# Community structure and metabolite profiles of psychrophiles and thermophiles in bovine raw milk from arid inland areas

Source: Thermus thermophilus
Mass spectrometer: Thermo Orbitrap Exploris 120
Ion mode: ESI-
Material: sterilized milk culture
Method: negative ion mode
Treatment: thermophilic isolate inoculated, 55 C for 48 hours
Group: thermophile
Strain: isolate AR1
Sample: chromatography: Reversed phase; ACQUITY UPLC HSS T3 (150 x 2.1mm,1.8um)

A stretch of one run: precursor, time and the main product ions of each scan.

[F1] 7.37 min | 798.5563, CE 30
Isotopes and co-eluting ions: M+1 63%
x=99.9259 y=3
x=114.9344 y=3
x=116.9288 y=100
x=117.9290 y=5
x=134.8952 y=1
x=168.0432 y=3
x=196.8947 y=2
x=307.2637 y=1

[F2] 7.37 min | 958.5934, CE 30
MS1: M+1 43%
x=99.9261 y=8
x=114.9344 y=1
x=116.9288 y=100
x=117.9291 y=5
x=255.2336 y=3
x=826.4355 y=2
x=940.5179 y=4

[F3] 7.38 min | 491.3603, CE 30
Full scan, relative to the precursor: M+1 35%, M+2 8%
x=433.2640 y=100
x=434.2655 y=13

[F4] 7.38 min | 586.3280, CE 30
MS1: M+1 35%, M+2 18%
x=61.9885 y=100
x=156.0591 y=2
x=159.0856 y=6
x=253.2188 y=9
x=255.2314 y=5
x=541.2530 y=15

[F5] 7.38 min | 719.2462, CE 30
x=78.9593 y=2
x=116.9288 y=67
x=117.9289 y=3
x=152.9962 y=12
x=171.0063 y=4
x=227.0327 y=2
x=227.2018 y=8
x=239.2020 y=9
x=241.2178 y=17
x=253.2177 y=100
x=254.2215 y=6
x=255.2333 y=51
x=267.2334 y=10
x=269.2486 y=4
x=281.2486 y=5
x=391.2276 y=2
x=483.2745 y=4
x=628.5265 y=2

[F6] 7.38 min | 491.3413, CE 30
x=175.1160 y=1
x=433.2640 y=100
x=434.2658 y=13
x=445.3572 y=1

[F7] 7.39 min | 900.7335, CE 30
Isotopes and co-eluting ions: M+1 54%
x=96.9604 y=4
x=100.0841 y=4
x=114.9335 y=1
x=116.9287 y=2
x=255.2332 y=1
x=529.3945 y=9
x=530.3936 y=1
x=749.4543 y=1
x=750.4551 y=2
x=840.7147 y=1
x=900.7362 y=100

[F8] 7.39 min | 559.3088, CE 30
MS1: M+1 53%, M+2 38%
x=60.0520 y=11
x=137.9801 y=10
x=152.1168 y=10
x=193.9375 y=12
x=227.2019 y=100
x=391.2347 y=64
x=509.7150 y=12

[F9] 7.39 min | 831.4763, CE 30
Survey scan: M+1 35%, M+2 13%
x=99.9260 y=5
x=114.9345 y=2
x=116.9288 y=100
x=117.9290 y=13
x=118.9272 y=1
x=168.0434 y=3
x=255.2320 y=2
x=279.2336 y=11
x=280.2365 y=2
x=281.2491 y=19
x=282.2532 y=2
x=283.2644 y=7
x=771.6396 y=9

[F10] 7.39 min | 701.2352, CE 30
x=78.9593 y=7
x=116.9288 y=100
x=152.9960 y=14
x=253.2180 y=6
x=255.2335 y=16
x=267.2338 y=7
x=281.2491 y=49
x=282.2527 y=11
x=283.2645 y=21
x=284.2664 y=7
x=355.3221 y=12
x=367.3589 y=6
x=368.3625 y=6
x=398.3652 y=7
x=410.3649 y=6
x=654.6057 y=37
x=655.3384 y=23
x=655.6086 y=15

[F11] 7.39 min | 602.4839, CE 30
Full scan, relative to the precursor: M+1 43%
x=66.9441 y=4
x=68.0164 y=1
x=116.9289 y=1
x=284.2715 y=1
x=512.1652 y=2
x=513.1725 y=1
x=602.4835 y=100

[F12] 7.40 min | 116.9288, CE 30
x=99.9261 y=2
x=116.9288 y=100

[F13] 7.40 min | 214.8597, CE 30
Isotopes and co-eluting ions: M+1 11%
x=114.9348 y=20
x=116.9286 y=23
x=134.0078 y=6
x=143.0826 y=3
x=197.8570 y=100
x=197.8801 y=4
x=198.8583 y=4
x=214.8598 y=87

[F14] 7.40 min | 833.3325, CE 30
x=99.9259 y=5
x=114.9345 y=2
x=116.9289 y=100
x=117.9291 y=15
x=118.9264 y=8
x=152.9966 y=2
x=168.0434 y=5
x=241.0120 y=4
x=255.2325 y=8
x=279.2338 y=7
x=280.2367 y=2
x=281.2491 y=86
x=282.2530 y=18
x=283.2647 y=30
x=284.2696 y=5
x=508.3444 y=3
x=772.6455 y=9
x=773.6304 y=3

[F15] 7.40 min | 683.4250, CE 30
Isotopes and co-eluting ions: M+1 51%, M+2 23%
x=116.9289 y=9
x=267.2323 y=2
x=337.3487 y=2
x=382.3687 y=1
x=383.3532 y=5
x=384.3583 y=2
x=391.2317 y=1
x=426.3941 y=3
x=427.3990 y=2
x=438.3947 y=1
x=505.3216 y=100
x=506.3239 y=15
x=637.4170 y=2
x=655.3115 y=2

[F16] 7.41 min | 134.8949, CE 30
x=134.8662 y=5
x=134.8950 y=100
x=134.9166 y=1
x=134.9212 y=1
x=134.9395 y=1

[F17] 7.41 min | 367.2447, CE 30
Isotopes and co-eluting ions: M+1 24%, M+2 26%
x=55.2842 y=85
x=60.3807 y=80
x=74.6179 y=84
x=83.6698 y=80
x=130.6993 y=71
x=137.4019 y=83
x=201.6404 y=75
x=316.4638 y=76
x=326.4160 y=100

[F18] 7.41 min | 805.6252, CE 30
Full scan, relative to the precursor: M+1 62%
x=116.9289 y=2
x=255.2339 y=4
x=281.2492 y=8
x=282.2526 y=4
x=283.2642 y=1
x=503.0554 y=2
x=504.0588 y=1
x=505.0555 y=2
x=627.5225 y=100
x=628.5241 y=18
x=741.6116 y=2
x=759.6165 y=4

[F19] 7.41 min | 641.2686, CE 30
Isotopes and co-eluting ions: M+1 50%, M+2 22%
x=99.9260 y=4
x=114.9343 y=2
x=116.9288 y=100
x=117.9289 y=3
x=286.1899 y=1
x=307.2291 y=1
x=463.2748 y=27
x=464.2782 y=3
x=470.2151 y=2
x=471.2101 y=3
x=505.3217 y=23
x=506.3279 y=4
x=507.3246 y=2
x=508.3235 y=4
x=509.3189 y=1
x=579.3447 y=1
x=585.3013 y=2
x=595.3729 y=2

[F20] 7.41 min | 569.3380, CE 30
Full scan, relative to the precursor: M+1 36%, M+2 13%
x=84.8879 y=2
x=145.1324 y=1
x=221.7515 y=1
x=225.2266 y=2
x=271.2324 y=2
x=273.7262 y=2
x=391.2346 y=70
x=392.2373 y=100
x=393.2347 y=85
x=394.2398 y=4
x=506.3272 y=3
x=507.3261 y=3
x=524.3387 y=3
x=525.3315 y=7

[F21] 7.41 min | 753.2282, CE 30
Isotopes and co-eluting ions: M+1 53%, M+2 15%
x=78.9590 y=5
x=114.9341 y=4
x=116.9288 y=100
x=117.9301 y=5
x=152.9967 y=17
x=277.2187 y=10
x=339.3266 y=42
x=583.2985 y=86
x=583.4060 y=7
x=584.3010 y=89
x=585.3019 y=44
x=586.3041 y=4
x=697.3855 y=6
x=698.3888 y=11
x=699.3902 y=8
x=706.3687 y=4
x=706.4894 y=18
x=707.5038 y=7

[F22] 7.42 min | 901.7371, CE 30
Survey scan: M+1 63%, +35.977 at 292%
x=96.9605 y=8
x=99.9262 y=1
x=100.0841 y=3
x=114.9343 y=2
x=116.9288 y=10
x=255.2336 y=1
x=529.3941 y=11
x=530.3979 y=5
x=531.4082 y=1
x=555.1057 y=1
x=645.5375 y=1
x=646.5363 y=1
x=647.5323 y=1
x=751.4571 y=1
x=840.7127 y=5
x=841.7195 y=1
x=842.5372 y=1
x=901.7391 y=100

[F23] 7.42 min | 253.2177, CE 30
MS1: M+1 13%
x=253.1478 y=1
x=253.2177 y=100
x=253.2732 y=1
x=253.2871 y=1

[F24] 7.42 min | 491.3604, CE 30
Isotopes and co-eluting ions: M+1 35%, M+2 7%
x=99.9773 y=2
x=283.2643 y=3
x=433.2659 y=3
x=434.2661 y=45
x=435.2641 y=100
x=436.2631 y=12

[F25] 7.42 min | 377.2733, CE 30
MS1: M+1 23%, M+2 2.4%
x=61.5064 y=88
x=74.8811 y=85
x=177.3180 y=100
x=213.2070 y=98

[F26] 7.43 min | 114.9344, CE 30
x=97.9316 y=3
x=114.9344 y=100

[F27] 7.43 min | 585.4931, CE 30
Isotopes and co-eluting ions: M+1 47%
x=61.9885 y=8
x=253.2177 y=100
x=254.2213 y=6
x=567.2892 y=1

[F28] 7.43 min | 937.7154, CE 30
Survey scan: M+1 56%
x=99.9259 y=11
x=116.9290 y=100
x=117.9292 y=9
x=269.2527 y=9
x=279.2328 y=9
x=281.7460 y=9

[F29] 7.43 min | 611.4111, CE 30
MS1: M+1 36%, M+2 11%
x=112.0500 y=2
x=182.9073 y=2
x=346.9200 y=4
x=388.9701 y=8
x=403.3587 y=100
x=404.3599 y=13
x=409.2040 y=8
x=461.0054 y=3
x=503.0550 y=2
x=575.1812 y=3
x=576.1794 y=3

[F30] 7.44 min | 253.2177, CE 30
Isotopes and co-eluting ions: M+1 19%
x=253.2178 y=100

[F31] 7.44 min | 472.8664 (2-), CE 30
x=100.0406 y=10
x=102.4387 y=4
x=225.5429 y=4
x=267.2714 y=9
x=322.3125 y=10
x=341.0735 y=43
x=370.3341 y=33
x=383.1228 y=17
x=447.6688 y=4
x=529.3954 y=100
x=530.3962 y=34
x=531.4088 y=12
x=557.4255 y=5
x=573.4234 y=6
x=899.7594 y=5
x=900.7361 y=55
x=901.7346 y=25
x=902.7459 y=6

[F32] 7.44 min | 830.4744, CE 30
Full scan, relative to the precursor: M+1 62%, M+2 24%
x=99.9260 y=4
x=100.9264 y=1
x=114.9345 y=2
x=116.9289 y=100
x=117.9289 y=26
x=118.9261 y=7
x=168.0436 y=4
x=253.2178 y=17
x=254.2214 y=14
x=255.2288 y=7
x=279.2337 y=3
x=280.2366 y=1
x=281.2492 y=31
x=282.2523 y=3
x=283.2648 y=11
x=508.3409 y=2
x=771.6374 y=6
x=772.6346 y=3

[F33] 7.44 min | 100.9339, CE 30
x=73.0297 y=1
x=100.9339 y=100

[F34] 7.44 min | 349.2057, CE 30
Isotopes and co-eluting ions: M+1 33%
x=253.2180 y=100
x=254.2223 y=8

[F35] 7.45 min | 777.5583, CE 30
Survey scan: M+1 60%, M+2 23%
x=116.9289 y=2
x=253.2180 y=10
x=254.2211 y=1
x=255.2339 y=1
x=391.2346 y=100
x=392.2368 y=9
x=505.3224 y=3
x=511.1684 y=4
x=512.1703 y=5
x=513.1683 y=8
x=523.3326 y=8
x=524.3340 y=1
x=626.2643 y=1
x=627.2549 y=6

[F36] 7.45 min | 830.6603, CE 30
x=99.9261 y=4
x=114.9340 y=1
x=116.9288 y=100
x=117.9289 y=5
x=253.2178 y=73
x=254.2211 y=19
x=279.2339 y=3
x=281.2496 y=2

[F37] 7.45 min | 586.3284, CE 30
x=61.9885 y=9
x=253.2178 y=100
x=254.2213 y=19

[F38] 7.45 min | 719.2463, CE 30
x=116.9288 y=91
x=117.9293 y=5
x=152.9960 y=10
x=171.0067 y=5
x=227.2021 y=9
x=239.2024 y=10
x=241.2182 y=16
x=253.1835 y=2
x=253.2178 y=100
x=253.2524 y=2
x=254.2216 y=5
x=255.2335 y=53
x=256.2366 y=2
x=267.2329 y=10
x=269.2488 y=4
x=281.2492 y=5
x=483.2749 y=3
x=628.5280 y=5

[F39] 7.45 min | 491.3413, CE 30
x=175.1163 y=1
x=433.2640 y=100
x=434.2659 y=15

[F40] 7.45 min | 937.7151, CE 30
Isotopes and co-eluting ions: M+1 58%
x=99.9257 y=11
x=116.9288 y=100
x=253.2197 y=9
x=279.2342 y=9
x=684.6504 y=13

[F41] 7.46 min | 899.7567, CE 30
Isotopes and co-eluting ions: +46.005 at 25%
x=96.9604 y=40
x=100.0841 y=37
x=114.9343 y=9
x=116.9289 y=27
x=253.2177 y=63
x=254.2210 y=12
x=529.3945 y=81
x=530.3967 y=9
x=627.5220 y=52
x=628.5231 y=38
x=629.5208 y=6
x=645.5344 y=100
x=646.5358 y=97
x=647.5336 y=11
x=749.4546 y=6
x=750.4543 y=19
x=840.7115 y=6
x=899.7598 y=35

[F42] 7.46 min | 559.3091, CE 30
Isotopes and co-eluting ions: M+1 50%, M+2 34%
x=61.9883 y=3
x=78.0591 y=3
x=82.8658 y=2
x=96.9602 y=10
x=106.0653 y=3
x=116.9289 y=7
x=133.0939 y=2
x=227.2010 y=11
x=253.2175 y=3
x=391.2348 y=100
x=392.2369 y=9
x=514.5002 y=5
x=523.3315 y=7
x=559.3173 y=9

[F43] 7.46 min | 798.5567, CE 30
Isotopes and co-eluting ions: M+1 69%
x=99.9259 y=4
x=114.9341 y=3
x=116.9288 y=100
x=117.9290 y=6
x=168.0441 y=1
x=196.8964 y=2
x=279.2325 y=1

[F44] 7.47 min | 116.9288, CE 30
x=99.9260 y=2
x=116.9288 y=100

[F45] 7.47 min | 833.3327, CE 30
x=99.9260 y=5
x=114.9343 y=2
x=116.9288 y=100
x=117.9289 y=22
x=118.9260 y=10
x=168.0439 y=3
x=241.0116 y=2
x=253.2176 y=9
x=254.2216 y=7
x=255.2303 y=7
x=256.2345 y=2
x=279.2333 y=3
x=281.2491 y=39
x=282.2527 y=7
x=283.2651 y=14
x=284.2663 y=3
x=508.3416 y=1
x=772.6422 y=4

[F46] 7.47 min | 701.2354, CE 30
x=78.9595 y=6
x=116.9288 y=100
x=117.9292 y=4
x=152.9963 y=12
x=253.2179 y=78
x=254.2212 y=36
x=255.2341 y=12
x=267.2344 y=5
x=281.2494 y=37
x=282.2525 y=8
x=283.2641 y=14
x=355.3227 y=6
x=367.3578 y=4
x=368.3619 y=5
x=398.3649 y=5
x=654.6034 y=17
x=655.3403 y=11
x=655.6062 y=6

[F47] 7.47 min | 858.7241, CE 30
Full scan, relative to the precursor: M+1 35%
x=96.9602 y=1
x=116.9289 y=5
x=152.9971 y=1
x=168.0434 y=4
x=169.0457 y=1
x=279.2331 y=1
x=281.2502 y=2
x=283.2647 y=32
x=307.2656 y=6
x=308.2700 y=1
x=363.2305 y=1
x=471.2122 y=1
x=503.3759 y=5
x=504.3851 y=1
x=797.6622 y=4
x=798.6596 y=12
x=799.6622 y=3
x=858.7241 y=100

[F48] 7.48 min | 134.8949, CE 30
x=99.9263 y=1
x=134.8951 y=100

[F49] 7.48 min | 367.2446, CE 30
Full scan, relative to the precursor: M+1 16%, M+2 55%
x=59.1331 y=90
x=83.4296 y=78
x=87.1316 y=75
x=147.2708 y=93
x=201.6161 y=73
x=278.5923 y=100

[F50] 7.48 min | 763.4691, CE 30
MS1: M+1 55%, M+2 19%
x=99.9262 y=3
x=113.9752 y=1
x=114.9351 y=2
x=116.9288 y=100
x=117.9292 y=4
x=163.0091 y=1
x=255.2326 y=4
x=269.2489 y=2
x=393.0573 y=2
x=463.0048 y=2
x=503.0572 y=2
x=584.3002 y=2
x=585.2989 y=5
x=627.5210 y=21
x=628.5276 y=5
x=629.5246 y=3
x=630.5267 y=5
x=717.5889 y=2

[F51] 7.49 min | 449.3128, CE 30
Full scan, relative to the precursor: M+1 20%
x=68.9272 y=27
x=84.0459 y=100
x=93.8804 y=32
x=96.9606 y=49
x=240.7552 y=40
x=271.0350 y=51
x=357.0624 y=30
x=370.3315 y=36

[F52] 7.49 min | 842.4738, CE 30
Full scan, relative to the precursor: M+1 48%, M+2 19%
x=89.0247 y=2
x=99.9263 y=4
x=101.0245 y=3
x=113.0248 y=2
x=114.9343 y=2
x=116.9288 y=100
x=117.9290 y=4
x=119.0353 y=2
x=436.3795 y=4
x=437.3822 y=3
x=438.3914 y=3

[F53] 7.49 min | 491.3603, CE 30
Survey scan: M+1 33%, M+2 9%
x=175.1166 y=1
x=433.2639 y=100
x=434.2658 y=12

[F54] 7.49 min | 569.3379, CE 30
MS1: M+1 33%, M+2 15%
x=391.2349 y=100
x=392.2370 y=12
x=505.3215 y=3
x=523.3317 y=4

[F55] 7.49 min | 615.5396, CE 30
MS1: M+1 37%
x=283.2648 y=100
x=284.2685 y=8
x=570.5128 y=1
x=615.5438 y=2

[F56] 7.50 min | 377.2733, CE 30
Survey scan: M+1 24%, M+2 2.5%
x=132.8730 y=83
x=158.0285 y=93
x=257.8781 y=100
x=291.7015 y=81

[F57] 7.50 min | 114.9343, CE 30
x=97.9316 y=2
x=114.9344 y=100

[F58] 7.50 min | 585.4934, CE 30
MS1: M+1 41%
x=61.9885 y=23
x=65.0344 y=2
x=253.1821 y=2
x=253.2178 y=100
x=254.2212 y=7
x=453.1973 y=2
x=567.2896 y=2

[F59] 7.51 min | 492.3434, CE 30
x=106.1971 y=87
x=109.0994 y=84
x=115.4496 y=94
x=183.0186 y=99
x=293.4088 y=100

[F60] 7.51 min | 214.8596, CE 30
x=66.8452 y=88
x=70.6373 y=86
x=73.8781 y=100
x=139.7944 y=96
